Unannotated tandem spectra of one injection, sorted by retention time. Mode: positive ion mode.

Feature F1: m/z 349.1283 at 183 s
mass=57.0708;height=211 mass=121.0651;height=30 mass=145.0650;height=40 mass=148.0523;height=28 mass=149.0599;height=211 mass=159.0442;height=50 mass=161.0597;height=50 mass=162.0677;height=52 mass=163.0391;height=51 mass=173.0597;height=66 mass=174.0674;height=50 mass=175.0394;height=107 mass=175.0758;height=35 mass=177.0552;height=41 mass=190.0628;height=57 mass=191.0704;height=949 mass=219.0651;height=26 mass=237.0759;height=28 mass=265.0701;height=62 mass=331.1180;height=999 mass=349.1286;height=599

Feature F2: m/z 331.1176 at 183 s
mass=57.0708;height=185 mass=145.0649;height=15 mass=146.0729;height=18 mass=149.0599;height=109 mass=161.0598;height=55 mass=163.0391;height=63 mass=173.0601;height=29 mass=175.0391;height=84 mass=189.0544;height=12 mass=190.0627;height=25 mass=191.0704;height=509 mass=289.1069;height=26 mass=331.1178;height=999

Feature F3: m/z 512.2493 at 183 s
mass=79.0550;height=45 mass=81.0342;height=109 mass=81.0706;height=138 mass=88.0763;height=40 mass=91.0548;height=73 mass=93.0705;height=89 mass=95.0499;height=40 mass=107.0860;height=84 mass=109.0289;height=113 mass=112.0399;height=85 mass=118.0654;height=59 mass=126.0189;height=83 mass=133.0286;height=125 mass=134.0811;height=40 mass=136.0759;height=52 mass=138.0550;height=40 mass=146.0604;height=57 mass=149.0599;height=42 mass=149.1327;height=318 mass=180.0661;height=63 mass=208.0606;height=999 mass=252.0868;height=913 mass=264.0865;height=65 mass=270.0972;height=38 mass=428.2070;height=40 mass=446.2182;height=114 mass=476.2283;height=108 mass=512.2499;height=535

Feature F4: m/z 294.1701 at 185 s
mass=69.0706;height=99 mass=86.0971;height=52 mass=91.0547;height=27 mass=103.0546;height=30 mass=105.0704;height=179 mass=117.0702;height=22 mass=119.0733;height=42 mass=120.0810;height=186 mass=121.0651;height=96 mass=132.0808;height=65 mass=188.1434;height=239 mass=234.1490;height=341 mass=248.1646;height=999 mass=294.1701;height=404

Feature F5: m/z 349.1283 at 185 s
mass=57.0708;height=233 mass=115.0545;height=41 mass=117.0698;height=30 mass=145.0646;height=35 mass=149.0599;height=249 mass=159.0445;height=44 mass=161.0601;height=66 mass=163.0387;height=57 mass=173.0597;height=50 mass=174.0672;height=85 mass=175.0393;height=115 mass=175.0757;height=38 mass=190.0622;height=76 mass=191.0703;height=875 mass=287.1288;height=33 mass=331.1177;height=999 mass=349.1284;height=391

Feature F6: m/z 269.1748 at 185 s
mass=55.0551;height=25 mass=69.0343;height=228 mass=81.0706;height=23 mass=83.0863;height=24 mass=93.0704;height=50 mass=97.1018;height=36 mass=99.0809;height=24 mass=107.0859;height=26 mass=111.0808;height=999 mass=121.1016;height=26 mass=125.0965;height=27 mass=139.1120;height=21 mass=149.0964;height=34 mass=153.0910;height=415 mass=165.1272;height=33 mass=167.1069;height=46 mass=185.1175;height=119 mass=191.1070;height=33 mass=233.1542;height=23 mass=251.1640;height=147 mass=269.1745;height=45

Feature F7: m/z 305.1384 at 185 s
mass=57.0708;height=142 mass=91.0549;height=36 mass=93.0704;height=22 mass=115.0547;height=57 mass=117.0703;height=49 mass=121.0650;height=24 mass=133.0651;height=29 mass=145.0648;height=62 mass=148.0516;height=35 mass=149.0598;height=221 mass=159.0441;height=101 mass=161.0600;height=108 mass=163.0390;height=45 mass=173.0599;height=132 mass=174.0676;height=219 mass=175.0395;height=76 mass=175.0754;height=165 mass=189.0545;height=54 mass=190.0627;height=51 mass=191.0703;height=538 mass=203.0704;height=181 mass=207.0652;height=31 mass=217.1226;height=20 mass=227.1064;height=27 mass=245.1175;height=85 mass=259.1329;height=26 mass=287.1277;height=159 mass=305.1385;height=999

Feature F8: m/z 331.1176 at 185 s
mass=57.0707;height=175 mass=146.0729;height=17 mass=149.0600;height=94 mass=161.0597;height=50 mass=163.0394;height=46 mass=173.0596;height=15 mass=175.0389;height=82 mass=190.0629;height=22 mass=191.0703;height=479 mass=289.1071;height=22 mass=331.1177;height=999

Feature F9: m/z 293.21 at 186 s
mass=67.0551;height=575 mass=69.0707;height=633 mass=79.0549;height=636 mass=81.0706;height=714 mass=91.0548;height=373 mass=93.0705;height=812 mass=95.0859;height=410 mass=97.0655;height=198 mass=105.0702;height=288 mass=107.0861;height=508 mass=111.0807;height=408 mass=119.0859;height=261 mass=121.1015;height=383 mass=131.0860;height=162 mass=133.1015;height=266 mass=135.1169;height=923 mass=143.0705;height=296 mass=145.1014;height=327 mass=150.1271;height=245 mass=159.1173;height=204 mass=161.1330;height=160 mass=163.1116;height=396 mass=205.1230;height=180 mass=217.1225;height=198 mass=235.1322;height=429 mass=257.1892;height=245 mass=275.2006;height=999 mass=293.2122;height=544

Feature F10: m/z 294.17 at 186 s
mass=69.0706;height=98 mass=86.0970;height=53 mass=91.0547;height=28 mass=103.0546;height=35 mass=105.0703;height=197 mass=117.0701;height=20 mass=119.0733;height=40 mass=120.0810;height=202 mass=121.0650;height=114 mass=132.0810;height=80 mass=146.0970;height=23 mass=188.1434;height=263 mass=234.1489;height=365 mass=248.1645;height=999 mass=294.1701;height=423

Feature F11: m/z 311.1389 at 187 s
mass=82.0658;height=267 mass=94.0656;height=117 mass=96.0813;height=182 mass=108.0812;height=64 mass=111.0804;height=26 mass=118.0654;height=305 mass=124.0759;height=66 mass=130.0653;height=773 mass=140.0707;height=61 mass=142.0657;height=41 mass=143.0728;height=50 mass=144.0809;height=192 mass=146.0601;height=556 mass=154.0858;height=30 mass=164.0708;height=99 mass=170.0602;height=99 mass=172.0754;height=26 mass=184.0755;height=33 mass=188.0706;height=612 mass=208.0995;height=48 mass=221.1080;height=44 mass=223.1230;height=547 mass=251.1180;height=83 mass=265.1334;height=307 mass=269.1284;height=935 mass=283.1440;height=96 mass=293.1291;height=48 mass=311.1391;height=999

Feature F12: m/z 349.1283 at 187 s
mass=57.0708;height=252 mass=65.8982;height=68 mass=91.0547;height=43 mass=115.0544;height=34 mass=117.0704;height=26 mass=121.0650;height=30 mass=145.0651;height=42 mass=148.0518;height=40 mass=149.0598;height=263 mass=159.0442;height=62 mass=161.0596;height=74 mass=162.0681;height=28 mass=163.0396;height=61 mass=173.0599;height=87 mass=174.0673;height=81 mass=175.0389;height=143 mass=175.0760;height=46 mass=189.0546;height=34 mass=190.0624;height=70 mass=191.0703;height=999 mass=215.0698;height=25 mass=287.1285;height=33 mass=289.1073;height=40 mass=303.1228;height=44 mass=331.1176;height=982 mass=349.1285;height=358

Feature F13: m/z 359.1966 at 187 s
mass=82.0656;height=42 mass=94.0657;height=149 mass=96.0812;height=48 mass=134.0965;height=30 mass=148.1121;height=999 mass=150.1278;height=213 mass=190.1226;height=275 mass=221.0799;height=29 mass=231.1855;height=67 mass=257.1650;height=77 mass=271.1808;height=48 mass=273.1959;height=42 mass=275.1755;height=119 mass=299.1746;height=67 mass=317.1861;height=526 mass=331.2017;height=83 mass=341.1852;height=136 mass=359.1962;height=361

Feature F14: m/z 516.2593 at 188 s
mass=67.0549;height=42 mass=70.0658;height=34 mass=81.0705;height=59 mass=91.0548;height=138 mass=93.0703;height=41 mass=105.0703;height=306 mass=112.0396;height=323 mass=119.0859;height=78 mass=121.0650;height=256 mass=124.0394;height=48 mass=130.0499;height=46 mass=139.0755;height=35 mass=147.1167;height=407 mass=151.0753;height=999 mass=165.1277;height=32 mass=174.0763;height=165 mass=175.0750;height=59 mass=175.1115;height=205 mass=191.0708;height=29 mass=203.0708;height=31 mass=231.0664;height=32 mass=262.1073;height=182 mass=306.1337;height=320 mass=324.1455;height=41 mass=348.1801;height=110 mass=366.1911;height=467 mass=498.2469;height=73 mass=516.2599;height=638

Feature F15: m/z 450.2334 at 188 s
mass=55.0551;height=123 mass=83.0498;height=257 mass=89.0238;height=31 mass=99.0447;height=29 mass=101.0602;height=53 mass=111.0445;height=235 mass=113.0600;height=59 mass=127.0758;height=74 mass=129.0548;height=46 mass=137.0598;height=25 mass=155.0703;height=747 mass=173.0810;height=154 mass=217.1070;height=143 mass=389.1812;height=101 mass=433.2071;height=999 mass=450.2336;height=366

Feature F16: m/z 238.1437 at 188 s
mass=69.0707;height=76 mass=82.0658;height=247 mass=94.0657;height=101 mass=108.0811;height=20 mass=124.0760;height=37 mass=150.1279;height=526 mass=192.1384;height=159 mass=196.1333;height=999 mass=238.1438;height=745

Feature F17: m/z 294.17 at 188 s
mass=69.0707;height=82 mass=86.0971;height=38 mass=91.0547;height=33 mass=103.0547;height=26 mass=105.0704;height=193 mass=117.0700;height=24 mass=119.0733;height=41 mass=120.0811;height=171 mass=121.0651;height=97 mass=132.0810;height=77 mass=188.1435;height=245 mass=234.1490;height=332 mass=248.1646;height=999 mass=294.1703;height=428

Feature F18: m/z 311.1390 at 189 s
mass=67.0549;height=33 mass=81.0705;height=42 mass=82.0659;height=288 mass=93.0708;height=33 mass=94.0656;height=113 mass=96.0813;height=109 mass=108.0814;height=45 mass=118.0655;height=259 mass=124.0761;height=66 mass=130.0654;height=668 mass=140.0708;height=42 mass=142.0653;height=36 mass=144.0807;height=188 mass=146.0602;height=491 mass=164.0711;height=89 mass=170.0603;height=85 mass=184.0758;height=42 mass=188.0706;height=480 mass=208.0997;height=60 mass=221.1067;height=32 mass=223.1231;height=535 mass=251.1183;height=64 mass=265.1339;height=279 mass=269.1285;height=999 mass=275.2016;height=41 mass=283.1445;height=38 mass=293.1294;height=37 mass=311.1394;height=832

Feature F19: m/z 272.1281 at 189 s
mass=79.0549;height=20 mass=82.0658;height=48 mass=91.0548;height=175 mass=94.0657;height=30 mass=103.0548;height=68 mass=107.0497;height=44 mass=131.0493;height=40 mass=169.0888;height=21 mass=182.0966;height=44 mass=184.1122;height=400 mass=226.1227;height=141 mass=230.1178;height=999 mass=272.1283;height=581

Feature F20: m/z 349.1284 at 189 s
mass=57.0708;height=202 mass=65.9005;height=34 mass=91.0548;height=38 mass=115.0545;height=40 mass=117.0703;height=29 mass=121.0653;height=28 mass=145.0649;height=56 mass=148.0522;height=28 mass=149.0599;height=236 mass=159.0440;height=37 mass=161.0597;height=77 mass=162.0675;height=39 mass=163.0391;height=47 mass=173.0597;height=196 mass=174.0682;height=65 mass=175.0392;height=132 mass=175.0757;height=44 mass=189.0547;height=36 mass=190.0620;height=61 mass=191.0703;height=999 mass=201.0554;height=30 mass=261.0758;height=36 mass=265.0704;height=28 mass=287.1289;height=33 mass=303.1228;height=171 mass=317.1022;height=37 mass=331.1176;height=952 mass=349.1280;height=346

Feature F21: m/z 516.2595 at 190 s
mass=66.0561;height=66 mass=66.0598;height=44 mass=67.0550;height=30 mass=70.0659;height=31 mass=81.0705;height=52 mass=91.0547;height=139 mass=93.0704;height=31 mass=105.0704;height=292 mass=112.0398;height=317 mass=119.0858;height=64 mass=121.0651;height=270 mass=124.0396;height=26 mass=147.1169;height=419 mass=151.0755;height=999 mass=165.1276;height=25 mass=174.0766;height=144 mass=175.0756;height=70 mass=175.1120;height=201 mass=191.0699;height=31 mass=203.0705;height=31 mass=234.1129;height=33 mass=262.1075;height=181 mass=306.1342;height=294 mass=324.1436;height=33 mass=348.1801;height=93 mass=366.1915;height=393 mass=498.2477;height=101 mass=516.2610;height=699

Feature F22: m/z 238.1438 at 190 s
mass=69.0707;height=64 mass=82.0658;height=172 mass=94.0657;height=168 mass=108.0812;height=44 mass=124.0757;height=25 mass=150.1278;height=448 mass=192.1384;height=154 mass=196.1333;height=999 mass=238.1438;height=674

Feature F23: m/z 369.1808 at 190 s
mass=66.0557;height=42 mass=70.0659;height=21 mass=91.0548;height=244 mass=169.0891;height=63 mass=182.0967;height=95 mass=183.1042;height=23 mass=184.1123;height=533 mass=198.1283;height=29 mass=226.1228;height=999 mass=254.1176;height=452 mass=327.1700;height=89 mass=369.1817;height=315

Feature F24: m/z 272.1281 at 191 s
mass=79.0550;height=35 mass=82.0657;height=54 mass=91.0549;height=185 mass=94.0658;height=32 mass=103.0548;height=93 mass=107.0496;height=61 mass=131.0493;height=43 mass=169.0885;height=25 mass=182.0969;height=38 mass=184.1123;height=395 mass=226.1228;height=152 mass=230.1178;height=999 mass=244.1331;height=23 mass=272.1283;height=753

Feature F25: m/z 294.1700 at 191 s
mass=66.0929;height=23 mass=69.0707;height=78 mass=86.0972;height=53 mass=91.0549;height=42 mass=103.0548;height=40 mass=105.0704;height=232 mass=117.0704;height=25 mass=119.0733;height=52 mass=120.0811;height=152 mass=121.0651;height=119 mass=132.0811;height=92 mass=146.0966;height=26 mass=188.1436;height=252 mass=234.1490;height=350 mass=248.1647;height=999 mass=294.1703;height=408

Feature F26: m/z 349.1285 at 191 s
mass=57.0708;height=162 mass=121.0649;height=30 mass=145.0650;height=35 mass=148.0521;height=25 mass=149.0599;height=279 mass=159.0439;height=27 mass=161.0598;height=97 mass=163.0385;height=40 mass=173.0598;height=78 mass=174.0676;height=38 mass=175.0391;height=126 mass=175.0753;height=30 mass=189.0546;height=87 mass=190.0625;height=58 mass=191.0704;height=999 mass=207.0654;height=70 mass=303.1233;height=49 mass=331.1177;height=667 mass=349.1271;height=207

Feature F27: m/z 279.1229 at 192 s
mass=79.0550;height=52 mass=99.0810;height=53 mass=107.0497;height=108 mass=135.0444;height=74 mass=149.0236;height=101 mass=163.0391;height=107 mass=181.0497;height=999 mass=261.1122;height=23 mass=279.1230;height=117

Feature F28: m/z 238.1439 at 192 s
mass=69.0708;height=40 mass=82.0658;height=56 mass=94.0657;height=297 mass=108.0813;height=83 mass=136.0758;height=33 mass=140.0705;height=21 mass=150.1278;height=429 mass=192.1384;height=123 mass=196.1333;height=999 mass=238.1438;height=808

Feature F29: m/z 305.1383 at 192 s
mass=99.0809;height=52 mass=133.0648;height=48 mass=161.0599;height=63 mass=163.0390;height=20 mass=175.0754;height=21 mass=189.0547;height=373 mass=191.0701;height=30 mass=207.0653;height=999 mass=287.1283;height=28 mass=305.1382;height=396

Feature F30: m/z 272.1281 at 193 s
mass=66.0947;height=35 mass=79.0549;height=47 mass=82.0658;height=39 mass=91.0548;height=209 mass=94.0655;height=41 mass=95.0733;height=22 mass=96.0812;height=57 mass=103.0547;height=115 mass=107.0495;height=68 mass=108.0811;height=37 mass=131.0492;height=27 mass=169.0887;height=19 mass=182.0963;height=31 mass=184.1121;height=273 mass=198.1279;height=66 mass=226.1226;height=114 mass=230.1176;height=752 mass=244.1336;height=120 mass=272.1281;height=999

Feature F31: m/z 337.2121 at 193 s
mass=55.0550;height=45 mass=69.0706;height=65 mass=80.0501;height=27 mass=82.0658;height=158 mass=94.0656;height=156 mass=108.0811;height=31 mass=121.0886;height=54 mass=124.0758;height=78 mass=136.0761;height=33 mass=136.1122;height=733 mass=150.1277;height=182 mass=160.1124;height=65 mass=178.1227;height=999 mass=192.1383;height=317 mass=206.1176;height=474 mass=220.1331;height=159 mass=249.1961;height=163 mass=295.2014;height=197 mass=337.2122;height=571

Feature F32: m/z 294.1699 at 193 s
mass=69.0707;height=86 mass=86.0970;height=51 mass=91.0549;height=32 mass=103.0548;height=44 mass=105.0703;height=256 mass=117.0702;height=21 mass=119.0731;height=57 mass=120.0811;height=172 mass=121.0651;height=135 mass=129.0701;height=23 mass=132.0809;height=113 mass=146.0965;height=23 mass=188.1434;height=260 mass=234.1489;height=368 mass=248.1645;height=999 mass=294.1700;height=418

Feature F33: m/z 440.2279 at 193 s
mass=67.0551;height=78 mass=69.0343;height=24 mass=69.0707;height=38 mass=79.0549;height=98 mass=81.0706;height=291 mass=83.0861;height=27 mass=91.0547;height=20 mass=93.0704;height=175 mass=95.0860;height=21 mass=107.0860;height=183 mass=121.1015;height=58 mass=149.1326;height=999 mass=154.0863;height=27 mass=166.0501;height=36 mass=174.0764;height=23 mass=177.1267;height=30 mass=184.0603;height=30 mass=246.0971;height=63 mass=264.1080;height=30 mass=422.2173;height=116 mass=440.2281;height=885

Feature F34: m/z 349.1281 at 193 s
mass=57.0708;height=197 mass=91.0549;height=20 mass=148.0516;height=42 mass=149.0599;height=248 mass=159.0440;height=48 mass=161.0594;height=69 mass=163.0389;height=55 mass=173.0595;height=86 mass=174.0674;height=57 mass=175.0386;height=136 mass=175.0759;height=40 mass=187.0752;height=21 mass=189.0546;height=40 mass=190.0622;height=73 mass=191.0702;height=999 mass=207.0644;height=22 mass=215.0706;height=34 mass=303.1241;height=28 mass=303.1584;height=34 mass=331.1176;height=873 mass=349.1280;height=218

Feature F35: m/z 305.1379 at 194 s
mass=99.0809;height=66 mass=133.0650;height=41 mass=161.0596;height=43 mass=189.0546;height=363 mass=207.0651;height=999 mass=305.1382;height=425

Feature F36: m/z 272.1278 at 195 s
mass=79.0549;height=45 mass=82.0659;height=63 mass=91.0548;height=236 mass=94.0658;height=30 mass=96.0811;height=25 mass=103.0547;height=118 mass=105.0700;height=20 mass=107.0495;height=67 mass=131.0493;height=48 mass=169.0884;height=25 mass=182.0960;height=48 mass=184.1121;height=410 mass=198.1277;height=31 mass=226.1224;height=143 mass=230.1176;height=999 mass=244.1333;height=65 mass=272.1281;height=958

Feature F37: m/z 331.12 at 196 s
mass=55.0552;height=12 mass=57.0708;height=144 mass=67.0550;height=21 mass=79.0547;height=19 mass=81.0706;height=20 mass=91.0549;height=11 mass=123.1172;height=20 mass=145.0649;height=23 mass=146.0730;height=11 mass=149.0599;height=73 mass=161.0598;height=72 mass=163.0388;height=40 mass=173.0600;height=12 mass=175.0392;height=71 mass=189.0547;height=35 mass=190.0625;height=26 mass=191.0703;height=404 mass=231.0648;height=22 mass=241.0858;height=11 mass=243.0646;height=42 mass=271.0969;height=21 mass=277.2167;height=21 mass=287.1281;height=120 mass=289.1068;height=25 mass=295.2271;height=26 mass=313.1077;height=12 mass=319.1375;height=21 mass=331.1177;height=999

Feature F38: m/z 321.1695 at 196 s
mass=65.9672;height=33 mass=91.0548;height=40 mass=105.0704;height=64 mass=119.0859;height=65 mass=129.0699;height=29 mass=131.0857;height=42 mass=133.0652;height=31 mass=133.1014;height=33 mass=147.0805;height=129 mass=148.0883;height=63 mass=149.0962;height=114 mass=159.0800;height=41 mass=161.0962;height=38 mass=175.0755;height=191 mass=177.0908;height=43 mass=187.0752;height=44 mass=189.0914;height=52 mass=205.0495;height=35 mass=205.0863;height=84 mass=207.1018;height=42 mass=227.1434;height=36 mass=231.1745;height=36 mass=235.0967;height=32 mass=257.1537;height=44 mass=275.1643;height=232 mass=303.1229;height=48 mass=303.1592;height=65 mass=321.1696;height=999

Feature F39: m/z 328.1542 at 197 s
mass=91.0547;height=69 mass=103.0548;height=111 mass=105.0703;height=79 mass=106.0654;height=48 mass=107.0495;height=26 mass=118.0654;height=41 mass=119.0732;height=140 mass=120.0811;height=189 mass=121.0651;height=142 mass=130.0654;height=418 mass=131.0491;height=38 mass=131.0731;height=140 mass=135.0803;height=73 mass=205.1012;height=42 mass=222.1279;height=284 mass=268.1333;height=678 mass=282.1490;height=999 mass=328.1547;height=830

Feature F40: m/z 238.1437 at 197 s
mass=69.0707;height=44 mass=82.0659;height=89 mass=94.0657;height=254 mass=96.0815;height=27 mass=108.0812;height=95 mass=136.0761;height=28 mass=150.1279;height=446 mass=164.1436;height=20 mass=192.1384;height=135 mass=196.1334;height=999 mass=210.1493;height=27 mass=238.1439;height=873

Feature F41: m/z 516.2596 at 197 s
mass=67.0550;height=30 mass=81.0705;height=37 mass=91.0548;height=147 mass=93.0705;height=46 mass=95.0497;height=29 mass=105.0704;height=345 mass=112.0397;height=268 mass=119.0858;height=68 mass=121.0651;height=265 mass=124.0397;height=48 mass=130.0501;height=33 mass=139.0757;height=26 mass=147.1169;height=440 mass=151.0755;height=999 mass=165.1278;height=34 mass=174.0767;height=110 mass=175.0759;height=34 mass=175.1120;height=68 mass=191.0705;height=28 mass=203.0709;height=26 mass=231.0651;height=22 mass=234.1125;height=23 mass=262.1078;height=139 mass=306.1338;height=276 mass=348.1816;height=61 mass=366.1914;height=460 mass=498.2478;height=30 mass=516.2590;height=599

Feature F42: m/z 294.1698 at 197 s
mass=69.0707;height=77 mass=86.0971;height=52 mass=91.0548;height=41 mass=103.0548;height=45 mass=105.0704;height=284 mass=117.0699;height=24 mass=119.0733;height=52 mass=120.0812;height=156 mass=121.0651;height=119 mass=132.0811;height=117 mass=146.0962;height=23 mass=188.1435;height=287 mass=190.0943;height=23 mass=192.1006;height=31 mass=234.1490;height=378 mass=248.1646;height=999 mass=294.1699;height=531

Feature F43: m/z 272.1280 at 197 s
mass=79.0550;height=39 mass=82.0657;height=47 mass=91.0549;height=189 mass=94.0657;height=43 mass=96.0813;height=26 mass=103.0547;height=128 mass=107.0496;height=64 mass=131.0493;height=47 mass=169.0885;height=31 mass=182.0969;height=41 mass=184.1123;height=401 mass=198.1279;height=34 mass=226.1227;height=146 mass=230.1178;height=999 mass=244.1330;height=69 mass=272.1283;height=929

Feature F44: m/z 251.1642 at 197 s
mass=69.0343;height=28 mass=69.0707;height=24 mass=81.0705;height=18 mass=83.0862;height=15 mass=93.0705;height=31 mass=95.0860;height=23 mass=105.0705;height=20 mass=107.0860;height=120 mass=111.0808;height=16 mass=123.0806;height=25 mass=135.0812;height=15 mass=135.1170;height=98 mass=141.0550;height=23 mass=145.1014;height=18 mass=149.0961;height=34 mass=155.0704;height=27 mass=163.1118;height=54 mass=165.0911;height=24 mass=169.0861;height=31 mass=179.1067;height=45 mass=191.1067;height=90 mass=193.1226;height=55 mass=197.1174;height=84 mass=209.1174;height=134 mass=221.1538;height=198 mass=227.1281;height=21 mass=233.1538;height=176 mass=251.1644;height=999

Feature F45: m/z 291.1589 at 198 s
mass=57.0708;height=175 mass=65.9653;height=29 mass=65.9691;height=18 mass=145.0650;height=55 mass=146.0732;height=39 mass=159.0811;height=45 mass=160.0885;height=22 mass=161.0965;height=50 mass=174.0676;height=93 mass=188.0832;height=42 mass=189.0911;height=641 mass=231.1381;height=54 mass=245.1536;height=376 mass=273.1487;height=164 mass=291.1592;height=999

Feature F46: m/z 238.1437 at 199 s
mass=69.0707;height=48 mass=82.0659;height=97 mass=94.0657;height=266 mass=96.0813;height=21 mass=108.0813;height=95 mass=136.0757;height=27 mass=140.0706;height=21 mass=150.1279;height=422 mass=192.1385;height=158 mass=196.1334;height=999 mass=238.1439;height=895

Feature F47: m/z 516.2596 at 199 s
mass=67.0550;height=47 mass=79.0550;height=21 mass=81.0706;height=39 mass=91.0548;height=111 mass=93.0704;height=21 mass=95.0497;height=36 mass=105.0704;height=263 mass=112.0397;height=266 mass=119.0860;height=88 mass=121.0651;height=244 mass=124.0397;height=53 mass=147.1170;height=434 mass=151.0755;height=999 mass=174.0765;height=123 mass=175.0761;height=21 mass=175.1115;height=63 mass=262.1076;height=154 mass=306.1338;height=256 mass=348.1803;height=67 mass=366.1915;height=500 mass=516.2604;height=617

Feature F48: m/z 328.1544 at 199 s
mass=91.0547;height=69 mass=103.0547;height=132 mass=105.0704;height=84 mass=106.0654;height=43 mass=119.0734;height=138 mass=120.0811;height=207 mass=121.0651;height=155 mass=130.0654;height=511 mass=131.0493;height=35 mass=131.0731;height=147 mass=135.0809;height=74 mass=205.1023;height=64 mass=222.1280;height=277 mass=268.1333;height=725 mass=282.1491;height=999 mass=328.1548;height=798

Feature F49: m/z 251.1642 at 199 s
mass=69.0343;height=23 mass=69.0707;height=25 mass=81.0705;height=23 mass=91.0547;height=17 mass=93.0704;height=42 mass=95.0861;height=23 mass=105.0702;height=20 mass=107.0860;height=118 mass=111.0805;height=15 mass=121.1015;height=18 mass=123.0809;height=29 mass=135.0805;height=18 mass=135.1169;height=90 mass=141.0552;height=24 mass=145.1011;height=21 mass=149.0961;height=36 mass=155.0704;height=26 mass=163.1119;height=53 mass=165.0912;height=27 mass=169.0857;height=31 mass=179.1068;height=46 mass=191.1068;height=94 mass=193.1222;height=57 mass=197.1173;height=81 mass=209.1175;height=118 mass=221.1537;height=191 mass=233.1539;height=173 mass=251.1643;height=999

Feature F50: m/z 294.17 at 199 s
mass=69.0707;height=65 mass=86.0971;height=48 mass=91.0547;height=28 mass=103.0549;height=32 mass=105.0703;height=242 mass=117.0700;height=22 mass=119.0733;height=53 mass=120.0810;height=117 mass=121.0651;height=123 mass=129.0700;height=23 mass=132.0810;height=104 mass=146.0965;height=24 mass=188.1434;height=215 mass=234.1489;height=358 mass=248.1646;height=999 mass=294.1700;height=425

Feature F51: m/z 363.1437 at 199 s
mass=57.0708;height=180 mass=91.0547;height=42 mass=115.0545;height=83 mass=117.0703;height=57 mass=145.0649;height=164 mass=146.0727;height=72 mass=149.0598;height=233 mass=159.0440;height=67 mass=160.0519;height=43 mass=161.0597;height=166 mass=163.0387;height=29 mass=173.0599;height=990 mass=174.0676;height=72 mass=175.0391;height=87 mass=187.0398;height=33 mass=190.0626;height=32 mass=191.0704;height=697 mass=201.0546;height=82 mass=229.0499;height=33 mass=233.0808;height=59 mass=261.0758;height=175 mass=271.0967;height=65 mass=285.1118;height=29 mass=313.1067;height=34 mass=317.1385;height=999 mass=331.1175;height=213 mass=345.1334;height=357 mass=363.1441;height=89

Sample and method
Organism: Nigrospora oryzae
Mass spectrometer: Q Exactive Plus
Study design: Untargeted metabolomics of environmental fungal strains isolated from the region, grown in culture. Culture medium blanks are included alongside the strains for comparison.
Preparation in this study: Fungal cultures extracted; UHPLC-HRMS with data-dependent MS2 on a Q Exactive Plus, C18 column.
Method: UHPLC-HRMS ddMS2 C18 Q Exactive Plus
Project: environmental fungi dataset 01
Keywords: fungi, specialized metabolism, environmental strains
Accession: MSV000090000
